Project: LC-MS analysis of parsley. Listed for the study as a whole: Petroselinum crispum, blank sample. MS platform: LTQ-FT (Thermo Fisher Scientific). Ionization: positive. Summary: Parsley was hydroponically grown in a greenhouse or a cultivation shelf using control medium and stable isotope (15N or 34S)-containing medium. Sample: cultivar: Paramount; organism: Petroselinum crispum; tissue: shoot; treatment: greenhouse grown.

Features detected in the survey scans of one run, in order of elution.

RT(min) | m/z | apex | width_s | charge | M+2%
34.25 | 650.017 | 2.8e4 | 14 | - | -
34.28 | 567.255 | 4.8e4 | 14 | 1 | -
34.28 | 623.208 | 3.6e4 | 16 | 1 | -
34.31 | 555.291 | 4.9e4 | 12 | 1 | -
34.31 | 581.552 | 3.5e4 | 21 | - | -
34.31 | 526.168 | 3.2e4 | 17 | - | -
34.31 | 649.968 | 2.9e4 | 10 | - | -
34.35 | 687.333 | 1.1e5 | 14 | 1 | 8
34.35 | 585.265 | 8.4e4 | 14 | 1 | -
34.35 | 593.198 | 3.7e4 | 14 | 1 | -
34.38 | 453.171 | 7.3e4 | 8 | - | -
34.38 | 398.202 | 6.0e4 | 14 | 1 | -
34.38 | 817.267 | 5.8e4 | 14 | 1 | 9
34.41 | 205.097 | 1.2e5 | 12 | - | -
34.41 | 500.270 | 3.3e4 | 15 | 1 | -
34.44 | 580.317 | 5.0e4 | 19 | 1 | -
34.48 | 489.137 | 4.6e4 | 21 | 1 | -
34.48 | 433.170 | 3.9e4 | 21 | - | -
34.51 | 451.181 | 1.4e5 | 23 | 1 | -
34.51 | 415.160 | 8.4e4 | 21 | 1 | -
34.54 | 529.249 | 6.4e4 | 19 | 1 | -
34.54 | 496.202 | 3.7e4 | 15 | - | -
34.54 | 253.164 | 3.6e4 | 15 | - | -
34.56 | 651.240 | 4.0e4 | 15 | 1 | -
34.56 | 526.192 | 3.2e4 | 9 | - | -
34.56 | 736.658 | 3.0e4 | 20 | - | -
34.59 | 914.351 | 4.3e4 | 11 | 1 | -
34.59 | 581.574 | 4.2e4 | 52 | - | -
34.62 | 1076.347 | 6.0e4 | 15 | 1 | 19
34.62 | 526.188 | 4.3e4 | 44 | - | -
34.62 | 480.432 | 2.8e4 | 22 | - | -
34.66 | 340.096 | 3.3e4 | 17 | - | -
34.66 | 613.892 | 3.3e4 | 20 | - | -
34.66 | 480.444 | 3.1e4 | 13 | - | -
34.69 | 460.275 | 1.1e5 | 24 | 1 | -
34.69 | 253.165 | 9.9e4 | 15 | 1 | -
34.69 | 300.202 | 8.9e4 | 17 | 1 | -
34.69 | 946.206 | 4.1e4 | 7 | - | -
34.69 | 546.067 | 4.1e4 | 7 | - | -
34.69 | 468.129 | 2.8e4 | 6 | - | -
